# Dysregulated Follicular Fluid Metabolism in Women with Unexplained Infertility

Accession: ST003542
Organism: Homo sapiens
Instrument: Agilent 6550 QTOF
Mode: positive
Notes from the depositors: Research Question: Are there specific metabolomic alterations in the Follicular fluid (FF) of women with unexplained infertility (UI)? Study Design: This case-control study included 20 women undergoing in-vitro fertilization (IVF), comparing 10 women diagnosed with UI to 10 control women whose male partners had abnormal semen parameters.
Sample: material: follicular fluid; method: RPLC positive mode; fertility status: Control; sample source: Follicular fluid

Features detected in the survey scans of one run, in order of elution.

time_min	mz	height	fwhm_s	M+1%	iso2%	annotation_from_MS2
1.37	136.0475	5.7e5	13	5	11
1.37	175.0332	1.0e5	20	7	-
1.37	249.1059	9.6e4	13	-	-
1.37	129.0653	7.7e4	13	-	-
1.37	227.0778	3.0e4	13	11	-
1.37	420.1164	2.3e4	13	20	-
1.37	398.1353	2.1e4	17	22	-
1.37	205.0956	1.8e4	25	13	-
1.37	249.0594	1.4e4	17	-	-
1.37	381.1088	1.1e4	17	24	-
1.42	114.0661	1.2e6	17	4	-
1.42	188.0690	1.1e5	25	11	-	C11H10NO2+
1.42	160.0339	9.3e4	11	-	-
1.42	176.0649	8.9e4	14	7	-
1.42	227.1236	1.5e4	14	13	-
1.50	116.0701	4.8e5	15	6	4
1.50	269.0884	2.6e5	19	12	1
1.50	132.1014	1.5e5	18	7	-
1.50	291.0697	5.9e4	18	12	-
1.50	210.0490	5.8e4	15	13	-
1.50	188.1747	5.1e4	15	11	-
1.50	354.1659	1.5e4	18	-	-
1.50	171.1480	1.2e4	15	-	-
1.55	120.0805	9.9e5	19	8	-
1.55	166.0854	3.1e5	16	10	1	C9H11NO2 [M+H]+
1.55	103.0537	1.2e5	19	9	-
1.55	170.0916	8.2e4	16	8	-
1.55	247.1061	3.8e4	16	15	-	N-Acetyltryptophan, C13H14N2O3 [M+H]+
1.55	124.0861	3.1e4	16	-	-
1.55	159.0906	2.6e4	19	-	-
1.55	201.1008	2.0e4	21	12	-
1.55	164.9195	1.8e4	33	-	-
1.55	202.0462	1.5e4	21	-	-
1.55	123.0547	1.1e4	12	-	-
1.62	186.1112	2.5e4	12	-	-
1.62	130.0490	1.9e4	42	-	-
1.62	146.0589	1.5e4	31	-	-
1.69	127.0234	1.4e4	239	18	18
1.69	157.0461	1.3e4	17	-	-
1.78	162.1122	5.2e6	18	7	1	C7H16NO3+
1.78	181.0709	1.3e5	22	8	-
1.78	120.0437	2.8e4	22	7	-
1.78	173.0772	2.8e4	18	6	-
1.78	102.0908	2.1e4	18	-	-
1.84	130.0854	1.8e5	17	6	-
1.84	158.1531	5.6e4	22	12	-
1.92	203.1488	2.3e4	26	8	6
1.98	118.0860	4.9e6	17	5	-
1.98	140.0676	5.6e4	13	-	-
2.06	104.1067	2.6e6	18	5	-
2.06	258.1090	3.3e5	18	7	1	C8H21NO6P+
2.06	280.0906	4.6e4	18	10	-	C8H20NO6P [M+Na]+
2.06	184.0722	1.5e4	18	-	-
2.22	139.0723	1.1e4	23	-	-
2.29	114.0657	2.7e4	37	10	-
2.29	188.1270	2.7e4	18	14	-
2.36	195.0869	6.3e5	27	9	1
2.36	247.1064	2.8e4	37	-	-	N-Acetyltryptophan, C13H14N2O3 [M+H]+
2.36	130.0640	2.1e4	37	11	-
2.36	130.0489	1.6e4	37	-	-
2.36	201.1009	1.6e4	41	-	-
2.36	138.0642	1.2e4	23	-	-
2.44	187.0931	7.1e4	25	-	-
2.44	290.1582	1.4e4	17	18	-
2.51	146.1171	5.2e5	16	7	-
2.51	153.0648	5.1e4	19	-	-
2.51	136.0384	4.6e4	19	8	-
2.51	154.0489	3.2e4	19	8	-
2.57	143.0807	4.5e4	14	-	-
2.63	189.1585	7.8e4	14	10	-
2.63	248.1477	5.9e4	18	12	2
2.74	201.0722	2.3e4	24	10	-
2.85	204.1226	5.3e6	21	9	1	C9H18NO4+
2.85	145.0489	5.5e4	21	-	-
2.98	217.1037	2.5e5	20	8	1
2.98	197.1247	2.4e4	23	-	-
3.02	139.1108	5.6e4	21	10	-
3.02	165.0300	1.2e4	17	-	-
3.09	302.1947	1.8e5	25	14	2
3.09	195.1137	4.2e4	14	11	51
3.09	116.0696	1.6e4	17	-	-
3.21	188.0699	3.0e5	34	11	-
3.21	247.1431	2.9e5	31	14	1	C14H19N2O2+
3.21	118.0646	4.7e4	34	10	-
3.21	144.0798	3.9e4	34	12	-
3.21	146.0591	3.4e4	34	12	-
3.21	117.0574	1.1e4	34	-	-
3.26	202.1794	1.3e6	22	11	-
3.26	144.1015	6.2e5	14	8	-
3.26	102.0908	2.8e4	22	5	-
3.26	170.0592	1.4e4	38	17	-
3.38	160.1323	8.5e4	19	8	-	C8H18NO2+
3.46	293.2417	3.9e4	48	15	2	C14H32N2O4 [M+H]+
3.46	142.0855	1.3e4	24	-	-
3.54	201.1066	2.3e4	35	17	-
3.54	130.0489	1.5e4	43	-	-
3.65	112.0749	2.1e4	26	9	-
3.78	217.1038	3.0e4	27	10	-
3.78	247.1063	1.9e4	49	16	-
3.78	130.0639	1.6e4	43	-	-
3.78	159.0904	1.2e4	49	-	-
3.86	211.1429	2.1e4	21	11	-
3.91	215.0881	3.4e4	21	9	-
3.98	218.1380	2.7e5	17	10	-	C10H20NO4+
4.07	100.0756	5.6e6	19	5	-
4.07	231.1191	1.6e5	19	9	-
4.22	118.0856	1.2e5	121	-	-
4.22	245.0986	4.1e4	17	11	-
4.22	199.1295	2.7e4	18	10	-
4.22	360.1998	1.8e4	18	19	-
4.22	402.2098	1.6e4	18	25	-	C19H32NO8+
4.22	249.1559	1.6e4	17	-	-
4.30	105.0363	1.6e5	17	4	4
4.30	227.1745	1.5e5	17	13	-	C12H23N2O2+
4.30	111.0437	6.8e4	411	8	-
4.30	111.0802	1.6e4	26	-	-
4.37	229.1540	1.1e6	17	10	1
4.37	261.1296	1.1e5	17	10	-
4.37	208.1323	2.8e4	21	-	-
4.37	346.2206	2.8e4	21	18	-	C17H32NO6+
4.37	239.1480	2.6e4	17	-	-
4.37	215.1249	1.1e4	26	11	-
4.43	123.0796	3.4e4	29	10	-
4.43	213.1454	3.0e4	12	-	-
4.43	229.1028	1.5e4	30	10	-
4.50	245.1348	1.1e5	16	12	-
4.50	179.1037	6.8e4	16	11	-
4.50	194.1168	2.1e4	103	-	-
4.57	114.0912	4.4e6	16	6	-
4.57	272.1842	3.6e4	16	-	-
4.57	254.0929	1.3e4	12	19	-
4.57	276.1787	1.1e4	24	-	-
4.64	232.1532	1.9e5	21	11	-
4.64	109.1007	1.8e5	17	8	-
4.64	363.2148	8.6e4	24	21	-	C21H31O5+
4.64	224.0828	6.0e4	16	11	30	C12H15ClNO+
4.64	259.1142	5.4e4	21	12	-
4.64	125.0147	4.5e4	20	7	-
4.64	207.0561	3.9e4	20	14	32	C12H12ClO+
4.64	167.1045	1.6e4	28	-	-
4.70	158.1171	3.8e6	16	8	-
4.70	275.1451	1.2e5	28	12	-
4.70	280.1529	1.1e4	12	-	-
4.84	185.1279	6.0e5	10	9	-
4.84	126.0911	3.1e5	16	7	-
4.84	125.1067	7.8e4	10	-	-
4.84	246.2048	7.0e4	29	15	-
4.84	207.1093	4.5e4	10	-	-
4.84	289.1241	3.1e4	16	-	-
4.84	143.1174	2.8e4	10	-	-
4.84	236.1399	2.5e4	15	-	-
4.84	108.0805	2.5e4	20	-	-
4.84	259.1500	2.3e4	16	-	-
4.84	141.0902	2.1e4	20	-	-
4.84	165.0885	1.3e4	20	-	-
4.91	246.1691	2.1e5	15	11	-
4.91	102.1271	1.3e5	15	-	-
4.91	305.1559	8.7e4	15	12	-
4.91	283.1739	4.1e4	15	-	-
4.91	149.0228	3.6e4	23	8	-
4.91	273.1294	2.3e4	20	13	-
4.91	314.1582	1.6e4	29	20	-
4.91	183.1354	1.5e4	18	-	-
4.91	237.1460	1.4e4	43	-	-
4.96	241.1534	1.4e5	20	12	-
4.96	289.1608	7.0e4	20	13	-
4.96	143.0515	1.1e4	15	-	-
4.96	178.0856	1.1e4	20	-	-
4.96	258.1688	1.1e4	24	-	-
5.04	316.2107	3.0e5	16	15	-	C16H30NO5+
5.04	255.1584	2.9e4	19	15	-
5.04	361.1988	2.7e4	19	19	-
5.04	195.1366	1.9e4	34	14	-
5.09	333.1025	9.1e4	63	18	4
5.09	303.1398	4.4e4	16	10	-
5.18	416.2256	1.3e5	16	20	62	C20H34NO8+
5.18	218.2103	5.3e4	16	-	-
5.18	130.1584	3.9e4	16	-	-
5.18	319.1712	3.6e4	23	14	4
5.18	221.1685	2.8e4	16	26	-
5.18	166.0855	2.3e4	16	-	-
5.18	123.1162	1.7e4	38	10	-
5.18	178.1217	1.1e4	71	-	-
5.23	304.2102	1.0e5	13	21	-
5.23	303.1765	3.0e4	16	-	-
5.23	195.0989	3.0e4	52	13	-
5.23	139.1108	2.2e4	27	-	-
5.23	209.0586	1.8e4	16	-	-
5.23	121.1007	1.7e4	19	-	-
5.23	149.0957	1.3e4	19	-	-
5.23	259.1635	1.3e4	16	-	-
5.31	432.2364	1.3e6	32	24	4	C24H34NO6+
5.31	260.1842	1.2e5	14	15	-
5.31	310.1998	8.2e4	18	-	-
5.31	349.1815	6.7e4	14	15	-
5.31	327.1994	4.2e4	14	18	4
5.31	344.2265	4.0e4	14	18	-
5.31	167.0693	2.7e4	52	15	-
5.35	387.1789	7.6e5	29	23	3
5.35	105.0693	2.0e5	32	9	-
